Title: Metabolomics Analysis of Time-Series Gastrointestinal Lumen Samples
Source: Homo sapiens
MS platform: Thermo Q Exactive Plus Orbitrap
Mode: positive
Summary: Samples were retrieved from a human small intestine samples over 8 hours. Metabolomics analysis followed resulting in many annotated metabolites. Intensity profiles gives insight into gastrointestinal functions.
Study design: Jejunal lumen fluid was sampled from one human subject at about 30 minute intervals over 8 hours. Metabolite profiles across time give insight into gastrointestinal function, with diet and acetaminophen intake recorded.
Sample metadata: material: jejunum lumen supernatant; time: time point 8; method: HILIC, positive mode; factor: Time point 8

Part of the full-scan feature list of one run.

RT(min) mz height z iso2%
1.65 133.086 8.2e5 - -
1.65 177.112 5.2e5 - -
1.65 324.130 2.6e5 - -
1.66 152.071 1.5e6 - -
1.66 113.060 8.5e5 - -
1.66 169.086 3.8e5 - -
1.67 79.021 1.0e6 - -
1.67 326.379 5.9e5 1 -
1.67 222.077 4.0e5 - -
1.67 307.096 3.6e5 - -
1.68 313.213 3.1e5 - -
1.69 279.065 2.4e6 1 -
1.69 74.097 2.0e6 - -
1.69 182.082 1.7e6 1 -
1.70 284.207 6.1e5 - -
1.71 266.081 5.4e5 - -
1.71 167.082 2.8e5 - -
1.72 110.060 1.1e6 1 -
1.72 133.086 9.1e5 - -
1.72 196.097 6.5e5 - -
1.72 138.092 4.9e5 - -
1.72 277.086 1.8e6 1 2
1.72 89.060 1.6e6 - -
1.72 60.045 7.3e5 - -
1.72 101.079 6.4e5 - -
1.72 762.175 4.7e5 1 -
1.72 173.079 4.5e5 - -
1.72 169.098 3.1e5 - -
1.72 383.092 2.9e5 - -
1.72 107.071 2.6e5 - -
1.73 322.144 1.3e6 - -
1.73 254.010 9.5e5 - -
1.73 214.032 6.0e5 - -
1.74 283.176 2.7e6 1 -
1.74 102.128 1.4e6 - -
1.74 299.161 6.6e5 1 -
1.74 299.140 5.9e5 - -
1.74 360.363 4.3e5 - -
1.74 301.119 3.0e5 - -
1.74 328.234 2.9e5 - -
1.75 141.001 2.4e6 1 -
1.75 368.426 2.0e6 1 -
1.75 170.118 9.2e5 1 -
1.75 241.119 8.1e5 - -
1.75 188.128 6.4e5 - -
1.75 233.186 5.4e5 - -
1.75 286.177 3.2e5 - -
1.75 325.177 2.9e5 - -
1.75 442.117 2.6e5 - -
1.75 522.075 1.6e6 1 8
1.75 208.097 3.5e5 - -
1.77 74.097 1.9e6 - -
1.77 332.332 1.3e6 1 -
1.77 118.086 1.1e6 - -
1.77 340.395 4.4e5 1 -
1.77 285.091 3.3e5 - -
1.77 330.149 2.6e5 - -
1.78 327.202 5.2e5 - -
1.79 88.112 9.4e5 - -
1.79 285.145 4.1e5 - -
1.80 102.128 1.3e6 - -
1.80 213.099 6.1e5 - -
1.80 312.363 4.5e5 - -
1.80 236.092 4.1e5 - -
1.80 262.165 4.1e5 - -
1.80 298.348 2.6e5 - -
1.81 396.112 2.1e6 1 -
1.81 304.301 1.4e6 1 -
1.81 156.102 6.4e5 - -
1.82 174.113 4.4e5 - -
1.82 307.096 3.9e5 - -
1.82 219.171 3.8e5 - -
1.83 239.149 2.4e6 1 -
1.83 141.001 2.3e6 - -
1.83 262.039 2.1e6 1 4
1.83 74.097 1.9e6 - -
1.83 256.176 1.5e6 1 -
1.83 77.039 1.5e6 - -
1.83 279.065 9.9e5 1 -
1.83 123.100 9.4e5 1 -
1.83 276.119 3.3e5 - -
1.83 352.154 3.1e5 - -
1.84 284.332 4.6e5 1 -
1.85 230.103 1.5e6 - -
1.85 275.161 9.3e5 1 -
1.86 110.060 4.3e5 - -
1.87 214.033 5.5e5 - -
1.87 283.176 4.2e5 - -
1.87 183.066 3.5e5 - -
1.87 286.140 2.2e6 1 2
1.87 300.202 1.7e6 1 -
1.88 74.097 1.9e6 - -
1.88 291.096 1.7e6 1 2
1.88 261.124 6.0e5 1 -
1.88 61.040 4.9e5 - -
1.88 300.156 4.9e5 - -
1.88 214.144 4.3e5 - -
1.89 121.040 2.0e6 1 -
1.89 293.114 4.3e5 - -
1.90 476.308 2.1e6 1 -
1.90 338.172 3.5e5 - -
1.91 214.149 5.6e5 - -
1.91 104.071 5.0e5 - -
1.94 344.229 1.3e6 - -
1.94 222.077 8.6e5 - -
1.94 534.234 2.9e5 - -
1.95 520.334 9.7e5 1 -
1.95 214.145 4.8e5 - -
1.95 464.182 4.3e5 1 -
1.95 509.240 3.4e5 1 -
1.96 88.112 9.0e5 - -
1.97 388.255 1.0e6 1 -
1.98 118.066 2.4e6 - -
1.98 126.092 4.3e5 - -
1.98 145.076 2.9e5 - -
1.98 144.982 2.0e6 1 -
1.99 92.037 3.0e5 - -
2.00 564.360 5.8e5 1 -
2.01 74.097 1.9e6 - -
2.01 102.128 1.2e6 - -
2.02 583.256 1.3e6 - -
2.02 60.045 7.5e5 - -
2.03 258.280 6.0e5 - -
2.03 242.285 2.8e5 - -
2.04 182.082 1.5e6 1 -
2.04 432.281 6.8e5 1 -
2.04 285.181 4.5e5 - -
2.04 172.097 2.9e5 - -
2.04 88.112 7.3e5 - -
2.04 157.086 2.7e5 - -
2.05 258.244 4.1e5 - -
2.06 74.097 1.9e6 - -
2.06 88.112 9.2e5 - -
2.06 584.260 5.5e5 - -
2.06 272.234 4.9e5 1 -
2.06 197.093 4.7e5 1 -
2.06 608.387 2.9e5 1 -
2.07 102.128 1.2e6 - -
2.08 245.150 3.1e5 - -
2.08 60.045 7.9e5 - -
2.09 200.092 4.0e5 1 -
2.10 74.097 2.0e6 - -
2.10 305.150 6.5e5 1 -
2.10 476.308 4.6e5 - -
2.11 214.253 2.4e6 1 -
2.13 230.248 2.0e6 1 -
2.13 61.040 4.3e5 - -
2.13 371.044 3.7e5 - -
2.14 60.045 7.5e5 - -
2.14 135.102 7.3e5 - -
2.14 211.108 3.1e5 - -
2.14 80.050 2.9e5 - -
2.15 520.334 2.9e5 1 -
2.16 77.039 1.4e6 - -
2.17 422.276 4.1e5 1 -
2.17 394.245 3.6e5 - -
2.17 74.097 2.0e6 - -
2.17 102.128 1.3e6 - -
2.19 60.045 6.8e5 - -
2.19 357.236 2.8e5 2 -
2.20 214.145 5.1e5 - -
2.20 61.040 4.3e5 - -
2.21 60.045 7.2e5 1 -
2.22 88.112 8.2e5 - -
2.22 74.097 2.0e6 - -
2.22 60.045 8.1e5 - -
2.23 102.128 1.3e6 - -
2.23 214.148 5.5e5 - -
2.23 522.075 4.3e5 - -
2.24 101.079 6.1e5 - -
2.25 168.066 3.9e5 - -
2.28 141.001 2.4e6 - -
2.28 305.150 3.8e5 1 -
2.28 383.400 6.4e5 1 -
2.28 214.145 6.1e5 - -
2.29 88.112 7.9e5 - -
2.29 426.322 4.0e5 1 -
2.31 86.060 1.5e6 - -
2.31 123.100 1.1e6 - -
2.33 378.157 5.0e5 - -
2.33 124.087 4.0e5 - -
2.33 305.103 3.1e5 - -
2.34 86.060 2.7e6 1 -
2.34 146.082 1.6e6 1 -
2.34 369.385 3.8e5 1 -
2.34 235.181 3.5e5 - -
2.34 88.112 8.5e5 - -
2.34 346.198 8.3e5 1 -
2.34 283.129 3.9e5 1 -
2.35 479.385 1.2e6 1 -
2.37 158.191 3.5e5 - -
2.38 60.045 8.1e5 - -
2.38 214.035 5.3e5 - -
2.38 164.144 3.9e5 1 -
2.39 583.256 1.3e6 1 -
2.39 371.044 8.0e5 1 -
2.39 396.112 5.8e5 1 -
2.40 77.039 1.5e6 - -
2.40 88.112 8.4e5 - -
2.41 102.128 1.2e6 - -
2.41 196.098 2.6e5 - -
2.42 230.103 2.9e5 - -
2.42 102.128 1.3e6 - -
2.42 160.097 4.5e5 - -
2.43 88.112 8.0e5 - -
2.43 118.065 2.2e6 - -
2.45 74.097 1.8e6 - -
2.45 61.040 4.9e5 - -
2.45 60.045 8.2e5 - -
2.45 226.108 5.6e5 1 -
2.45 214.030 3.8e5 1 -
2.45 188.165 2.9e5 - -
2.47 174.186 2.9e5 - -
2.47 207.066 2.8e5 - -
2.48 102.128 1.3e6 - -
2.48 88.112 8.3e5 - -
2.49 230.118 2.8e5 - -
2.50 378.157 3.7e5 1 -
2.51 118.066 2.1e6 - -
2.51 102.128 1.3e6 - -
2.52 123.100 8.7e5 - -
2.52 214.149 5.7e5 - -
2.52 301.140 6.7e5 1 -
2.53 214.036 3.6e5 - -
2.54 77.039 1.5e6 1 -
2.55 74.097 1.9e6 - -
2.55 150.128 1.4e6 1 -
2.55 101.079 6.0e5 - -
2.56 102.128 1.2e6 - -
2.56 124.087 3.7e5 - -
2.56 480.389 3.3e5 1 -
2.56 416.317 2.1e6 1 6
2.56 434.327 2.1e6 1 5
2.56 214.144 4.2e5 - -
2.56 456.309 2.6e5 - -
2.57 184.134 1.1e6 1 -
2.58 381.145 3.4e5 - -
2.58 206.082 3.2e5 - -
2.59 102.128 1.3e6 - -
2.59 183.066 4.4e5 - -
2.60 88.112 9.0e5 - -
2.60 214.030 3.2e5 - -
2.63 298.098 4.8e5 1 -
2.64 60.045 8.7e5 1 -
2.64 208.097 3.5e5 - -
2.66 77.039 1.4e6 - -
2.66 184.112 5.2e5 1 -
2.67 102.128 1.3e6 - -
2.67 158.082 7.6e5 - -
2.67 214.037 3.1e5 - -
2.69 74.097 1.9e6 - -
2.69 158.082 1.3e6 1 -
2.69 163.133 1.0e6 - -
2.69 60.045 7.8e5 - -
2.69 214.145 4.7e5 - -
2.69 140.071 3.4e5 - -
2.70 180.102 3.6e5 - -
2.71 224.092 3.0e5 - -
2.72 92.037 3.3e5 - -
2.72 182.082 3.2e5 - -
2.73 248.129 3.2e5 - -
2.74 118.066 2.5e6 - -
2.74 178.123 8.9e5 1 -
2.74 197.093 6.5e5 1 -
2.74 371.044 5.8e5 1 -
2.75 214.150 3.5e5 - -
2.76 195.066 3.5e5 - -
2.76 306.159 3.4e5 - -
2.77 74.097 1.9e6 - -
2.77 102.128 1.3e6 - -
2.77 88.112 8.4e5 - -
2.78 114.092 3.9e5 - -
2.79 61.040 4.5e5 - -
2.79 60.045 7.7e5 - -
2.80 199.108 1.8e6 1 -
2.80 124.087 4.1e5 - -
2.82 118.065 2.7e6 - -
2.82 431.385 6.7e5 - -
2.82 218.118 4.7e5 - -
2.83 136.112 1.9e6 1 -
2.84 123.100 7.5e5 - -
2.84 127.050 4.6e5 - -
2.84 394.244 4.0e5 1 -
2.86 259.148 3.3e5 - -
2.88 238.146 3.4e5 - -
2.89 351.135 2.3e6 1 3
2.89 160.134 5.0e5 - -
2.89 193.088 4.3e5 - -
2.90 338.343 2.0e6 - -
2.90 210.115 9.7e5 1 -
2.90 247.108 8.2e5 - -
2.90 215.070 6.3e5 - -
2.90 182.082 5.0e5 - -
2.90 214.035 6.1e5 1 -
2.90 190.123 5.3e5 1 -
2.91 398.375 4.2e5 - -
2.91 209.119 2.6e5 - -
2.92 214.148 5.9e5 - -
2.93 242.151 4.7e5 - -
2.93 339.346 4.6e5 - -
2.93 86.060 4.3e5 - -
2.94 62.043 2.1e6 - -
2.94 77.039 1.6e6 - -
2.94 150.059 5.3e5 - -
2.94 535.351 3.4e5 1 -
2.94 62.043 2.4e6 - -
2.94 62.037 1.6e6 - -
2.95 214.144 3.4e5 - -
2.96 214.109 2.8e5 - -
2.97 244.134 1.6e6 1 -
2.97 534.347 1.0e6 - -
2.97 274.275 5.2e5 1 -
2.98 118.065 2.7e6 - -
2.98 182.191 3.6e5 - -
2.98 366.213 2.9e5 - -
2.99 102.128 1.3e6 - -
2.99 88.112 7.7e5 - -
3.01 247.134 2.8e5 - -
3.02 74.097 1.8e6 - -
3.02 214.031 5.8e5 - -
3.02 102.128 1.2e6 - -
3.03 118.065 2.4e6 - -
3.04 214.145 4.2e5 - -
3.05 77.039 1.3e6 - -
3.05 571.314 9.7e5 - -
3.05 74.097 1.9e6 - -
3.05 123.100 8.5e5 - -
3.05 222.113 2.6e5 1 -
3.07 60.045 8.1e5 - -
3.07 118.065 2.4e6 - -
3.07 207.179 3.0e5 - -
3.09 92.037 2.6e5 - -
3.09 164.074 2.6e5 - -
3.09 217.069 4.8e5 - -
3.09 272.259 3.1e5 - -
3.10 88.112 8.5e5 - -
3.12 135.102 5.7e5 1 -
3.12 279.171 2.5e6 1 -
3.12 102.128 1.3e6 - -
3.13 77.039 1.9e6 1 -
3.13 214.034 6.4e5 1 -
3.13 431.385 5.9e5 1 -
3.13 182.082 3.4e5 - -
3.14 280.155 1.1e6 1 -
3.14 163.133 1.1e6 - -
3.15 61.040 2.0e6 - -
3.15 134.097 6.1e5 - -
3.15 229.069 5.9e5 1 -
3.15 74.097 1.7e6 - -
3.16 214.100 8.5e5 - -
3.18 144.983 1.2e6 - -
3.18 60.045 9.1e5 - -
3.18 185.093 7.8e5 - -
3.19 230.103 5.5e5 - -
3.20 165.111 4.4e5 - -
3.21 118.065 2.6e6 - -
3.21 202.144 3.4e5 - -
3.22 60.045 8.3e5 - -
3.23 61.040 1.3e6 - -
3.23 92.037 2.6e5 - -
3.24 431.394 2.7e6 1 4
3.25 132.102 2.9e5 - -
3.26 135.102 7.2e5 1 -
3.26 214.081 1.1e6 - -
3.27 204.103 6.2e5 1 -
3.27 214.146 6.2e5 - -
3.28 74.097 1.7e6 - -
3.28 102.128 1.3e6 - -
3.28 144.983 1.2e6 - -
3.28 91.069 9.5e5 - -
3.29 118.065 2.6e6 - -
3.30 87.044 4.1e5 - -
3.30 426.359 3.0e5 1 -
3.30 214.150 5.1e5 - -
3.31 214.035 4.9e5 - -
3.31 192.069 3.3e5 - -
3.32 149.137 3.3e5 - -
3.32 91.069 2.0e6 1 -
3.33 87.044 6.1e5 - -
3.33 178.123 3.1e5 1 -
3.34 74.097 1.8e6 - -
3.35 141.001 2.7e6 - -
3.35 77.039 1.5e6 - -
3.35 86.097 2.8e5 - -
3.36 214.147 6.0e5 - -
3.37 163.133 1.0e6 - -
3.37 60.045 8.0e5 - -
3.37 214.030 3.7e5 - -
3.37 91.070 1.1e6 - -
3.37 88.112 8.6e5 - -
3.38 266.103 5.3e5 1 -
3.39 80.050 3.0e5 - -
3.39 191.071 2.8e5 1 -
3.40 424.343 2.6e5 1 -
3.41 214.102 9.3e5 - -
3.41 230.103 6.6e5 - -
3.42 102.128 1.4e6 - -
3.42 570.311 6.0e5 1 -
3.42 431.385 5.8e5 1 -
3.44 214.030 4.5e5 - -
